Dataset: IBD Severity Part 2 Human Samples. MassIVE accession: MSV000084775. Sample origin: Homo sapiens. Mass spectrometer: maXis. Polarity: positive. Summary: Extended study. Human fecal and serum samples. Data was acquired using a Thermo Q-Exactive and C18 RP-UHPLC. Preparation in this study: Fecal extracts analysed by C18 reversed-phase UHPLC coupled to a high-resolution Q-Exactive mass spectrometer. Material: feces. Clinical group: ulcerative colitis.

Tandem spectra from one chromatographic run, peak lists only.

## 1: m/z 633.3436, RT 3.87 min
(89.0583,29)
(133.0848,71)
(155.0678,11)
(177.1100,12)
(199.0965,12)
(287.1496,8)
(301.1545,8)
(303.1656,15)
(305.1578,7)
(393.2077,19)
(437.2460,7)
(481.2590,17)
(622.3354,7)
(630.3311,137)
(630.8329,124)
(631.3279,31)
(631.8319,21)
(633.3397,1000)

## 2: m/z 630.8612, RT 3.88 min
(87.0420,145)
(89.0585,504)
(133.0861,1000)
(177.1116,438)
(180.0989,175)
(181.0850,177)
(195.1195,167)
(261.1334,200)
(287.1455,246)
(303.1675,369)
(311.0771,159)
(331.1751,297)
(337.1564,157)
(349.1812,236)
(393.2098,341)
(481.2599,203)
(525.2921,288)
(622.3380,174)

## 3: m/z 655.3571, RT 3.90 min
(89.0585,28)
(133.0853,50)
(155.0675,9)
(177.1100,18)
(305.1547,14)
(325.1536,10)
(341.1460,13)
(349.1848,10)
(375.1957,12)
(481.2597,11)
(644.3576,14)
(644.8630,13)
(652.1689,9)
(652.3425,194)
(652.8436,113)
(653.3427,64)
(653.8502,12)
(655.3508,1000)

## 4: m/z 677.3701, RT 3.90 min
(89.0580,63)
(133.0842,129)
(177.1104,44)
(239.1460,41)
(263.1393,38)
(303.1693,68)
(304.1705,28)
(341.1477,75)
(342.1509,44)
(349.1790,31)
(363.1298,28)
(367.2010,28)
(522.2191,31)
(647.2777,30)
(674.3509,169)
(674.8522,93)
(675.3580,85)
(677.3661,1000)

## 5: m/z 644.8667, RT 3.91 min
(89.0587,81)
(133.0845,148)
(177.1103,32)
(217.1021,30)
(243.1175,22)
(261.1265,31)
(301.1506,25)
(303.1704,81)
(305.1548,35)
(311.0789,33)
(333.0619,1000)
(334.0610,126)
(335.0705,47)
(349.1821,57)
(393.2081,51)
(437.2357,53)
(481.2616,36)
(525.2856,26)

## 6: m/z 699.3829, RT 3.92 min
(89.0570,23)
(133.0861,52)
(177.1106,42)
(180.1033,26)
(303.1741,23)
(327.2000,22)
(341.1514,25)
(373.1531,17)
(379.1286,25)
(418.2236,17)
(481.2627,30)
(644.0112,27)
(688.3671,16)
(696.3737,137)
(696.8741,101)
(697.3674,77)
(697.8727,34)
(699.3763,1000)

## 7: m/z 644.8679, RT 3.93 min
(133.0847,217)
(177.1135,120)
(180.1003,86)
(195.1260,82)
(220.1201,59)
(243.1214,86)
(261.1362,60)
(303.1737,118)
(305.1569,83)
(319.1575,68)
(333.0635,1000)
(334.0710,116)
(349.1813,60)
(363.1719,53)
(437.2367,102)
(481.2650,165)
(525.2920,110)
(642.2270,58)

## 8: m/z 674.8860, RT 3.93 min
(89.0597,331)
(133.0845,1000)
(175.0947,186)
(177.1127,608)
(243.1233,197)
(261.1312,251)
(283.1745,164)
(287.1509,161)
(303.1664,247)
(305.1562,228)
(327.2011,165)
(341.1461,260)
(393.2023,146)
(437.2338,170)
(481.2580,183)
(666.3726,251)
(666.8739,161)
(667.3755,163)

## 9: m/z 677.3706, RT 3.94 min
(89.0584,45)
(133.0852,66)
(175.0961,12)
(177.1109,29)
(217.1035,12)
(303.1669,9)
(305.1533,13)
(349.1855,10)
(437.2386,11)
(481.2575,11)
(507.2731,9)
(666.8832,11)
(674.3567,157)
(674.8582,85)
(675.2794,8)
(675.3582,34)
(675.8604,21)
(677.3649,1000)

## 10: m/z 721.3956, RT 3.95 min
(89.0576,28)
(133.0835,92)
(177.1097,40)
(178.1150,25)
(183.1455,31)
(211.1437,42)
(213.1198,44)
(263.1362,59)
(303.1704,46)
(510.3072,37)
(710.4011,42)
(718.2403,24)
(718.3844,114)
(718.8795,120)
(719.2468,38)
(719.3819,75)
(719.8810,54)
(721.3910,1000)

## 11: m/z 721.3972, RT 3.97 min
(89.0585,60)
(133.0851,104)
(177.1111,86)
(199.0970,23)
(211.1452,25)
(279.1367,27)
(283.1750,61)
(303.1687,35)
(375.2023,28)
(423.2572,29)
(564.1583,50)
(565.1571,23)
(710.4015,23)
(718.3832,122)
(718.8849,98)
(719.2605,37)
(719.3923,36)
(721.3893,1000)

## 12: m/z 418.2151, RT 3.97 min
(107.0484,48)
(119.9330,29)
(120.0822,59)
(130.0855,30)
(146.0583,33)
(161.0627,30)
(180.1012,142)
(234.1138,46)
(235.1223,244)
(249.1439,77)
(286.1215,29)
(290.0831,29)
(293.1251,40)
(294.1368,1000)
(295.1396,248)
(296.1404,48)
(385.0831,52)
(416.3166,36)

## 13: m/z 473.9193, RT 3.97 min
(86.0952,327)
(133.0851,111)
(177.1128,122)
(180.1014,203)
(198.0601,113)
(199.1759,113)
(227.1726,110)
(317.1142,116)
(331.0757,273)
(346.1250,234)
(347.1398,140)
(349.0844,436)
(350.0872,268)
(393.2068,107)
(429.2144,110)
(471.9098,892)
(472.2395,408)
(473.9152,1000)

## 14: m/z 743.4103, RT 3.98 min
(89.0578,40)
(133.0841,44)
(177.1124,33)
(261.1347,29)
(301.1553,132)
(302.1596,48)
(303.1692,82)
(305.1580,28)
(393.2028,30)
(437.2422,31)
(440.1758,31)
(442.1947,31)
(732.4136,31)
(740.3926,182)
(740.8970,109)
(741.3993,72)
(741.8909,31)
(743.4043,1000)

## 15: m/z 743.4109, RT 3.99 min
(89.0592,45)
(133.0842,69)
(177.1122,40)
(180.0995,105)
(301.1520,99)
(303.1703,1000)
(304.1730,211)
(305.1690,26)
(317.1174,72)
(442.1988,253)
(443.2013,81)
(607.2802,47)
(732.4125,44)
(740.3922,78)
(740.9001,72)
(741.3898,66)
(741.8995,32)
(743.4027,875)

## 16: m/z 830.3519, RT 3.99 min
(124.0765,12)
(180.1013,395)
(181.1026,27)
(302.1594,14)
(303.1694,1000)
(304.1736,195)
(305.1714,29)
(317.1177,11)
(391.0929,24)
(403.0923,92)
(442.1999,11)
(457.2696,14)
(528.0841,12)
(528.1811,177)
(529.1836,42)
(702.2196,12)
(716.8776,11)
(830.3457,49)

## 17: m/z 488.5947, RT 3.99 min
(124.0729,88)
(133.0837,106)
(144.0771,74)
(180.1000,121)
(273.1657,64)
(303.1645,133)
(304.1703,63)
(305.1546,107)
(345.1480,140)
(361.1393,93)
(362.1439,86)
(364.1302,73)
(393.2234,113)
(437.2348,74)
(481.2566,121)
(486.5820,535)
(486.9162,320)
(488.5887,1000)

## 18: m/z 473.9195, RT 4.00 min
(95.0507,44)
(124.0748,54)
(133.0840,44)
(156.0738,41)
(164.0674,42)
(180.0996,85)
(199.1786,56)
(303.1696,72)
(317.1112,48)
(331.0738,214)
(349.0831,1000)
(350.0879,251)
(351.0889,79)
(371.1275,41)
(437.2279,59)
(471.9087,144)
(472.2411,69)
(473.9195,71)

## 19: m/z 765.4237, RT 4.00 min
(133.0859,83)
(177.1094,83)
(180.0968,62)
(301.1586,37)
(303.1701,204)
(304.1744,70)
(442.2060,41)
(464.1761,222)
(465.1885,73)
(481.2558,34)
(531.2636,37)
(583.1950,33)
(622.0416,39)
(627.1826,39)
(762.4189,176)
(762.9070,203)
(763.3962,73)
(765.4136,1000)

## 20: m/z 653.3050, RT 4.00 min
(124.0734,49)
(180.0997,91)
(201.1226,41)
(229.1620,42)
(273.2217,88)
(303.1652,127)
(304.1791,49)
(343.1644,1000)
(344.1712,187)
(401.1917,41)
(412.3221,104)
(443.3067,104)
(444.3166,47)
(510.2024,41)
(622.0534,52)
(650.1663,131)
(651.1763,55)
(653.3009,179)

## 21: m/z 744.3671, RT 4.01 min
(124.0744,37)
(180.1011,755)
(181.1038,84)
(301.1557,11)
(303.1698,1000)
(304.1730,184)
(305.1116,18)
(305.1760,19)
(317.1130,153)
(318.1151,27)
(442.1959,101)
(443.2000,29)
(607.2735,25)
(608.2761,12)

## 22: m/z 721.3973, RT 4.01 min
(89.0594,52)
(133.0844,150)
(177.1122,68)
(221.1371,26)
(305.1566,17)
(327.1990,17)
(331.1731,21)
(349.1802,21)
(371.2337,19)
(463.2544,22)
(481.2662,26)
(710.4120,17)
(710.9079,23)
(718.3809,163)
(718.8846,125)
(719.3859,59)
(719.8813,17)
(721.3913,1000)

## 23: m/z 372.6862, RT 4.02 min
(120.0789,15)
(124.0751,114)
(138.0899,131)
(139.0905,18)
(156.0753,26)
(180.1011,1000)
(181.1035,99)
(219.1740,50)
(281.0905,33)
(299.1023,414)
(300.1050,95)
(303.0953,40)
(303.1691,114)
(304.1735,19)
(305.1158,22)
(317.1129,795)
(318.1160,121)
(319.1161,18)

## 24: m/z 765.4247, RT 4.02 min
(89.0583,48)
(133.0850,118)
(177.1109,54)
(303.1720,169)
(304.1719,46)
(393.2121,50)
(442.1978,51)
(464.1802,364)
(465.1814,66)
(644.0118,33)
(732.8894,30)
(744.3643,65)
(745.3611,38)
(754.4285,47)
(762.4047,130)
(762.9159,155)
(763.4095,88)
(765.4172,1000)

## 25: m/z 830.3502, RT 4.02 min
(180.1018,428)
(181.1035,71)
(301.1534,43)
(303.1697,1000)
(304.1762,118)
(305.1853,22)
(325.1525,12)
(391.0966,24)
(403.0975,61)
(480.1476,17)
(498.1535,28)
(528.1801,196)
(529.1842,55)
(530.1818,22)
(622.0261,11)
(693.2494,25)
(782.3032,17)
(830.3402,41)

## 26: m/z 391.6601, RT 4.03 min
(120.0787,32)
(124.0737,130)
(138.0866,36)
(180.1013,1000)
(181.1026,171)
(303.1661,154)
(304.1750,29)
(311.0686,145)
(312.0729,45)
(329.0767,192)
(335.0786,29)
(337.0555,33)
(347.0911,88)
(355.0605,163)
(356.0617,31)
(361.0767,39)
(373.0717,282)
(374.0752,57)

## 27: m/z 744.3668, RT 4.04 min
(124.0746,32)
(133.0849,12)
(180.1009,842)
(181.1046,81)
(301.1555,14)
(303.1697,1000)
(304.1731,193)
(305.1114,17)
(305.1750,19)
(317.1128,173)
(318.1170,31)
(426.2388,24)
(442.1961,107)
(443.1994,22)
(452.1810,18)
(607.2761,22)
(740.8965,16)

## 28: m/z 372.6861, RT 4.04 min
(124.0745,164)
(138.0904,161)
(139.0942,23)
(156.0740,21)
(179.0922,24)
(180.1009,972)
(181.1032,112)
(219.1744,40)
(281.0911,63)
(299.1024,557)
(300.1032,65)
(301.1541,33)
(303.0946,42)
(303.1681,147)
(304.1670,24)
(317.1132,1000)
(318.1152,202)
(319.1258,24)

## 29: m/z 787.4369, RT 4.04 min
(133.0846,84)
(177.1116,83)
(289.1560,28)
(303.1699,110)
(305.1693,29)
(437.2315,28)
(486.1606,69)
(635.1589,59)
(644.0040,35)
(744.3306,28)
(756.2166,61)
(776.4296,35)
(777.4533,33)
(784.4171,99)
(784.9169,129)
(785.4492,97)
(785.7917,25)
(787.4299,1000)

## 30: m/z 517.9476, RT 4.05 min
(89.0574,67)
(124.0772,55)
(133.0840,88)
(180.1029,70)
(261.1286,42)
(303.1745,78)
(305.1570,43)
(349.1812,41)
(393.2093,35)
(415.1943,33)
(437.2336,53)
(462.2695,53)
(481.2613,37)
(482.2615,32)
(515.2704,48)
(515.9315,304)
(516.2695,270)
(517.9399,1000)

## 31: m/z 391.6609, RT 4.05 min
(124.0756,211)
(149.0582,118)
(180.1006,1000)
(181.1051,85)
(195.0665,127)
(203.0678,87)
(251.1768,132)
(285.1173,60)
(303.1688,120)
(311.0898,125)
(329.0819,293)
(347.0923,102)
(355.0612,148)
(356.0558,58)
(371.1124,232)
(372.1175,85)
(373.0708,392)
(374.0735,65)

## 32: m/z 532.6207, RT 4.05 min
(89.0582,90)
(124.0745,89)
(133.0847,118)
(166.0853,55)
(180.1033,138)
(244.1211,50)
(303.1674,81)
(349.1823,61)
(393.2089,64)
(407.1726,59)
(437.2358,53)
(461.2310,51)
(481.2522,116)
(516.2636,75)
(525.2919,106)
(530.6127,448)
(530.9476,536)
(532.6151,1000)

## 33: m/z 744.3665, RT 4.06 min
(89.0585,54)
(124.0748,34)
(133.0853,56)
(180.1012,768)
(181.1039,86)
(301.1548,50)
(302.1606,31)
(303.1696,1000)
(304.1725,167)
(317.1130,356)
(318.1166,64)
(426.2381,183)
(427.2399,55)
(442.1957,95)
(452.1810,169)
(453.1853,33)
(607.2764,28)
(742.3465,34)

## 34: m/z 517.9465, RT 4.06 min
(89.0589,57)
(90.0623,22)
(124.0741,38)
(133.0842,74)
(144.0791,20)
(177.1126,20)
(180.1025,55)
(217.1065,35)
(303.1687,58)
(317.1133,22)
(349.1857,31)
(393.2066,25)
(437.2413,38)
(463.2753,20)
(481.2669,46)
(515.9349,414)
(516.2725,309)
(517.9412,1000)

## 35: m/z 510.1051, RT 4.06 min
(89.0584,115)
(94.0511,615)
(95.0582,119)
(167.0723,103)
(180.1005,170)
(184.0864,412)
(185.0933,145)
(234.0457,375)
(249.0551,1000)
(250.0600,165)
(260.1167,303)
(261.1251,194)
(266.0342,480)
(267.0355,88)
(291.0993,92)
(292.1087,82)
(437.2411,70)
(481.2613,88)

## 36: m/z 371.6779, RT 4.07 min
(124.0749,529)
(138.0901,334)
(180.1003,562)
(181.1037,102)
(195.0419,95)
(241.0594,115)
(281.0987,85)
(283.1454,138)
(287.0778,107)
(289.0941,355)
(299.1029,768)
(301.1522,151)
(302.1587,169)
(303.1700,299)
(309.0836,110)
(317.1114,719)
(353.0605,1000)
(354.0609,172)

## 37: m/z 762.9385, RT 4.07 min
(89.0585,691)
(133.0852,1000)
(177.1098,412)
(178.1153,206)
(200.0983,156)
(243.1229,173)
(303.1687,297)
(349.1823,150)
(375.2037,192)
(419.2286,271)
(437.2359,151)
(464.1719,229)
(525.3088,185)
(613.3458,208)
(754.4226,279)
(754.9219,204)
(755.4312,194)
(761.3574,189)

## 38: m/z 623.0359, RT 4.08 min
(180.1018,78)
(373.1754,768)
(374.1779,164)
(393.9708,108)
(415.9732,101)
(455.9881,136)
(464.2165,233)
(465.2240,208)
(466.2316,136)
(475.9925,90)
(477.9893,254)
(496.2437,111)
(497.2513,91)
(540.0059,707)
(541.0085,89)
(558.0172,222)
(589.3022,132)
(623.0315,1000)

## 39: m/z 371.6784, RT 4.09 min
(124.0743,337)
(138.0907,298)
(147.1184,53)
(166.0856,69)
(180.1007,1000)
(181.1028,158)
(281.0903,59)
(283.1400,75)
(287.0844,80)
(289.0965,95)
(299.1016,680)
(300.1046,152)
(301.1569,98)
(303.1685,188)
(317.1127,648)
(318.1169,158)
(353.0578,399)
(354.0599,84)

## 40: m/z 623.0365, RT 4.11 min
(180.1005,83)
(303.1687,100)
(373.1758,995)
(374.1792,184)
(393.9707,106)
(455.9888,83)
(464.2178,269)
(465.2242,287)
(466.2327,131)
(475.9911,97)
(477.9911,233)
(496.2447,153)
(497.2501,129)
(540.0064,639)
(541.0127,84)
(558.0179,247)
(589.3041,168)
(623.0334,1000)

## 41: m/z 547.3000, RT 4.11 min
(89.0591,71)
(133.0842,94)
(134.0896,27)
(166.0868,27)
(177.1112,52)
(180.1015,104)
(271.1395,28)
(303.1696,250)
(349.1865,34)
(385.6787,26)
(409.1445,28)
(437.2333,37)
(438.2271,30)
(481.2571,49)
(509.1744,29)
(545.2858,354)
(545.6202,268)
(547.2922,1000)

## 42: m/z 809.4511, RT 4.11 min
(89.0576,37)
(133.0849,110)
(134.0882,31)
(177.1126,45)
(180.1024,57)
(303.1682,126)
(304.1743,44)
(437.2272,30)
(481.2662,30)
(525.2831,28)
(622.0272,23)
(744.3599,25)
(798.9562,57)
(806.4343,85)
(806.9390,85)
(807.2915,29)
(807.4492,78)
(809.4437,1000)

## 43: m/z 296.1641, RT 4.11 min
(96.0787,225)
(110.0592,367)
(124.0748,1000)
(125.0821,505)
(126.0898,129)
(136.0754,158)
(137.0773,59)
(164.0688,211)
(180.1012,148)
(211.1239,179)
(225.1352,74)
(239.1516,44)
(270.1376,77)
(271.1405,99)
(282.1337,53)
(283.1434,165)
(285.1589,465)
(286.1603,76)

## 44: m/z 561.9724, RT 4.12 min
(89.0587,260)
(133.0845,326)
(166.0892,127)
(180.1025,200)
(263.1396,328)
(301.1573,126)
(303.1688,154)
(304.1714,117)
(343.1677,165)
(349.1829,245)
(393.2050,116)
(437.2278,93)
(481.2602,300)
(525.2875,138)
(559.9645,336)
(560.2389,114)
(560.3021,464)
(561.9686,1000)

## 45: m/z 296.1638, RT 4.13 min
(96.0792,91)
(110.0589,265)
(124.0749,1000)
(125.0821,610)
(126.0898,107)
(136.0759,131)
(164.0694,166)
(180.1002,47)
(211.1219,147)
(212.1279,88)
(225.1374,58)
(226.1398,53)
(269.1282,52)
(270.1358,68)
(271.1432,105)
(283.1472,118)
(285.1596,388)
(286.1610,54)

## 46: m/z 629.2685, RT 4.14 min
(180.1015,88)
(343.1650,446)
(344.1679,162)
(381.1089,227)
(382.1194,127)
(399.1241,376)
(400.1269,176)
(401.1416,83)
(401.2176,131)
(462.2077,78)
(505.1887,127)
(506.1976,657)
(507.1985,254)
(524.2052,183)
(525.2116,88)
(591.3250,180)
(622.0243,140)
(629.2644,1000)

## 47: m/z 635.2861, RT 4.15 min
(180.1009,187)
(343.1625,416)
(344.1665,80)
(345.1487,102)
(365.1479,107)
(387.1290,1000)
(388.1322,357)
(389.1364,100)
(390.1453,65)
(468.2197,155)
(511.2054,67)
(512.2150,875)
(513.2161,219)
(591.3167,267)
(592.3126,112)
(613.3051,128)
(629.2601,67)
(635.2811,578)

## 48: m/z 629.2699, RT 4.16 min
(180.1040,135)
(256.1408,113)
(284.1342,115)
(303.1747,98)
(343.1645,470)
(344.1672,112)
(365.1526,135)
(381.1126,318)
(399.1215,586)
(400.1319,204)
(401.1426,108)
(505.1877,127)
(506.1981,841)
(507.2021,240)
(591.3149,202)
(592.3215,118)
(622.0323,309)
(629.2655,1000)

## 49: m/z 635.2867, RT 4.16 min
(180.1006,287)
(301.1529,73)
(303.1682,89)
(343.1669,253)
(344.1684,118)
(365.1463,134)
(387.1282,1000)
(388.1352,315)
(389.1423,104)
(467.2420,91)
(468.2190,147)
(506.1941,75)
(511.2017,122)
(512.2104,618)
(513.2186,271)
(591.3210,282)
(629.2628,136)
(635.2866,733)

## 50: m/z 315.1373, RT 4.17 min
(108.0803,58)
(110.0583,421)
(124.0745,810)
(125.0815,1000)
(126.0905,925)
(127.0930,76)
(133.0627,52)
(147.1144,42)
(169.0647,47)
(180.1034,83)
(196.0788,83)
(209.0685,73)
(218.0476,52)
(262.1026,104)
(291.0741,79)
(299.1118,51)
(303.0846,51)
(309.0900,47)

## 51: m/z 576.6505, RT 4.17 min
(89.0579,83)
(133.0836,154)
(177.1109,86)
(180.0997,97)
(221.1372,48)
(303.1689,135)
(305.1479,42)
(349.1801,38)
(393.2064,47)
(437.2344,106)
(474.1706,43)
(481.2601,54)
(525.2875,60)
(569.3041,59)
(574.2774,55)
(574.6353,417)
(574.9686,294)
(576.6437,1000)

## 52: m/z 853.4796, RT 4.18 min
(89.0599,51)
(133.0854,81)
(177.1116,121)
(180.0994,50)
(303.1680,141)
(304.1621,53)
(425.0757,174)
(550.1608,608)
(551.1587,150)
(552.1611,138)
(553.1733,66)
(591.3178,75)
(842.9812,91)
(850.4449,80)
(850.4926,62)
(850.9843,94)
(851.4879,98)
(853.4689,1000)

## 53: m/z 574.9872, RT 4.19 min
(89.0580,1000)
(124.0767,274)
(133.0834,824)
(177.1099,282)
(180.1019,799)
(286.1757,169)
(303.1743,641)
(304.1744,256)
(305.1582,218)
(349.1812,254)
(393.2037,387)
(437.2374,456)
(444.2103,335)
(481.2609,472)
(525.2881,357)
(547.2791,183)
(569.3112,183)
(570.3187,165)

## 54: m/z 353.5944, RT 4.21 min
(78.0329,55)
(106.0272,604)
(107.0293,108)
(110.0583,60)
(124.0386,1000)
(124.0740,77)
(125.0421,129)
(138.0924,62)
(180.0996,154)
(199.1449,54)
(229.0592,112)
(265.0343,48)
(288.9798,71)
(294.1035,67)

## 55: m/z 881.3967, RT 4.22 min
(180.1011,336)
(301.1555,48)
(303.1699,785)
(304.1727,241)
(305.1800,44)
(317.1107,42)
(434.1866,39)
(442.1405,40)
(454.1430,1000)
(455.1458,255)
(456.1390,130)
(579.2261,423)
(580.2327,119)
(581.2283,46)
(589.2173,41)
(625.6238,35)
(644.0123,42)
(881.3887,117)

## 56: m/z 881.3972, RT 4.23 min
(124.0740,44)
(180.1015,557)
(301.1559,38)
(303.1705,1000)
(304.1735,146)
(305.1847,40)
(442.1439,56)
(454.1425,944)
(455.1419,163)
(455.2896,54)
(456.1477,97)
(579.2289,547)
(580.2316,127)
(581.2267,55)
(744.3075,46)
(758.2233,39)
(789.5906,43)
(881.3988,79)

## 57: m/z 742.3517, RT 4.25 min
(180.1010,222)
(181.1028,26)
(299.1375,21)
(301.1534,1000)
(302.1569,208)
(303.1692,346)
(304.1749,53)
(317.1124,176)
(318.1193,37)
(442.1941,90)
(464.2183,41)
(465.2258,30)
(493.1908,30)
(494.1919,208)
(495.1944,68)
(589.3033,53)
(617.2620,149)
(618.2686,81)

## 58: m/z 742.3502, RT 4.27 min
(120.0818,25)
(124.0755,31)
(180.1009,258)
(181.1017,27)
(299.1389,43)
(301.1545,1000)
(302.1590,155)
(303.1689,387)
(304.1724,108)
(305.1125,38)
(317.1134,227)
(442.1976,66)
(465.2240,27)
(494.1848,117)
(495.1937,37)
(589.3038,48)
(617.2623,57)
(618.2679,42)

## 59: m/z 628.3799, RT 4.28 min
(87.0435,47)
(124.0758,48)
(131.0730,58)
(133.0837,151)
(177.1127,186)
(229.1535,1000)
(230.1542,108)
(272.1750,75)
(300.1696,518)
(301.1707,125)
(303.1674,106)
(328.2222,259)
(399.2392,217)
(569.3059,61)
(625.0287,70)
(625.2281,58)
(625.4372,52)
(626.2139,54)

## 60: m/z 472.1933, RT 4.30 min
(108.0424,77)
(124.0752,57)
(136.0756,35)
(138.0882,30)
(164.0696,123)
(166.0860,67)
(180.0467,100)
(180.1033,32)
(184.0409,35)
(305.0919,31)
(309.1225,25)
(317.1476,28)
(329.0984,39)
(345.1440,792)
(346.1465,151)
(347.1049,1000)
(348.1103,183)
(349.1040,71)

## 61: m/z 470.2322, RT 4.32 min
(108.0440,25)
(138.0559,18)
(164.0686,30)
(166.0484,22)
(166.0847,21)
(180.0472,24)
(180.1015,64)
(266.1170,17)
(284.1274,28)
(285.1271,20)
(317.1535,21)
(327.1323,28)
(329.0961,18)
(345.1440,1000)
(346.1489,221)
(347.1055,271)
(347.1483,18)
(348.1092,44)

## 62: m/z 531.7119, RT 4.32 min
(124.0742,77)
(125.0830,55)
(138.0925,89)
(180.1012,1000)
(181.1012,53)
(215.1312,46)
(244.1643,44)
(303.1676,477)
(346.0200,44)
(374.3979,43)
(375.1617,46)
(389.1037,48)
(397.1414,54)
(406.1467,46)
(512.3724,70)
(514.1916,59)
(529.2710,47)
(529.3189,60)

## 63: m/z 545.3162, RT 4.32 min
(120.0778,88)
(124.0732,168)
(180.0997,123)
(229.1043,97)
(271.1413,276)
(294.1383,114)
(297.1570,600)
(298.1638,202)
(303.1685,134)
(406.2098,158)
(418.2152,285)
(419.2188,536)
(420.1847,162)
(420.2252,401)
(421.2351,1000)
(422.2424,240)
(543.2903,107)
(545.3134,412)

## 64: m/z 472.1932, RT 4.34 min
(108.0438,84)
(124.0746,20)
(164.0705,91)
(166.0835,35)
(180.0495,26)
(180.1009,49)
(184.0432,20)
(198.0558,40)
(266.1158,30)
(287.0837,21)
(317.1512,34)
(329.0945,81)
(330.0966,21)
(345.1439,752)
(346.1452,175)
(347.1053,1000)
(348.1084,194)
(349.1053,49)

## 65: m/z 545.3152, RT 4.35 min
(116.0670,67)
(180.1027,160)
(271.1441,185)
(274.1441,118)
(297.1590,423)
(298.1670,189)
(403.1850,78)
(404.2025,123)
(406.2068,59)
(407.2176,65)
(419.2172,388)
(420.2276,318)
(421.2324,1000)
(422.2356,230)
(423.2386,73)
(543.2914,65)
(543.3239,102)
(545.3074,206)

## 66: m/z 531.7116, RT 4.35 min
(124.0790,69)
(138.0879,84)
(147.0448,73)
(166.0844,65)
(180.1006,1000)
(181.1048,248)
(303.1681,465)
(304.1777,147)
(405.1653,92)
(456.1472,61)
(463.2401,62)
(471.2280,78)
(481.2469,111)
(494.3362,63)
(511.2776,73)
(512.3445,151)
(513.3540,91)
(516.2792,87)

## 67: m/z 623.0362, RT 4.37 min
(331.9534,66)
(393.9712,102)
(413.9755,77)
(415.9724,80)
(455.9837,123)
(475.9924,149)
(477.9913,232)
(540.0065,774)
(541.0089,77)
(558.0149,186)
(623.0316,1000)

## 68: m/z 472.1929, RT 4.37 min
(108.0433,171)
(121.0849,49)
(136.0753,40)
(138.0879,40)
(152.0506,43)
(164.0705,143)
(166.0876,59)
(180.0483,107)
(180.1001,82)
(188.0730,37)
(198.0574,58)
(303.1668,70)
(329.0987,80)
(345.1459,355)
(346.1460,52)
(347.1051,1000)
(348.1085,164)
(349.1143,64)

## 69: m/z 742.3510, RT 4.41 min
(148.0750,24)
(180.1022,18)
(273.1595,119)
(303.1686,25)
(327.0971,59)
(434.1711,18)
(452.1856,85)
(453.1836,25)
(494.1925,245)
(495.1982,150)
(496.2002,50)
(545.2392,51)
(617.2637,62)
(618.2679,72)
(619.2768,22)
(724.3390,44)
(725.3327,22)
(742.3447,1000)

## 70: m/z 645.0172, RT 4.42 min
(180.0990,277)
(303.1723,762)
(359.1517,255)
(495.0730,247)
(498.9954,277)
(603.2650,290)
(610.5237,312)
(642.2919,294)
(643.2580,498)
(645.0095,1000)

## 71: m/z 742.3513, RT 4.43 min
(148.0754,33)
(273.1589,74)
(291.1687,21)
(301.1548,30)
(327.0945,43)
(452.1802,111)
(453.1837,27)
(494.1917,348)
(495.1982,231)
(496.1989,47)
(545.2421,34)
(547.2499,19)
(617.2618,78)
(618.2672,100)
(619.2725,27)
(724.3342,43)
(725.3407,21)
(742.3452,1000)

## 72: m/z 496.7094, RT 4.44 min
(109.0971,31)
(180.1011,1000)
(181.1033,91)
(277.2115,35)
(303.1687,397)
(304.1693,77)
(380.3266,41)
(381.0718,63)
(385.8716,32)
(398.3378,139)
(399.3548,57)
(408.1667,40)
(439.1360,72)
(450.2750,32)
(462.2620,48)
(478.2652,31)
(480.2123,38)
(494.1922,55)

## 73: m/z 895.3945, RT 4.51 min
(180.1005,138)
(303.1699,1000)
(304.1836,89)
(450.1295,60)
(468.1404,172)
(473.1361,55)
(549.2177,55)
(593.2250,247)
(594.2236,132)
(620.2770,65)
(629.2568,62)
(676.1100,56)
(820.7570,55)
(832.1744,85)
(895.3832,88)

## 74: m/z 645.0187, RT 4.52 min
(166.0910,290)
(180.1060,307)
(217.1200,332)
(258.1086,294)
(301.1540,328)
(303.1719,617)
(311.2219,294)
(321.1347,261)
(346.1354,269)
(505.2234,256)
(521.2496,244)
(524.1695,298)
(541.5837,261)
(547.9604,244)
(574.0251,261)
(625.2362,324)
(643.2838,512)
(645.0110,1000)
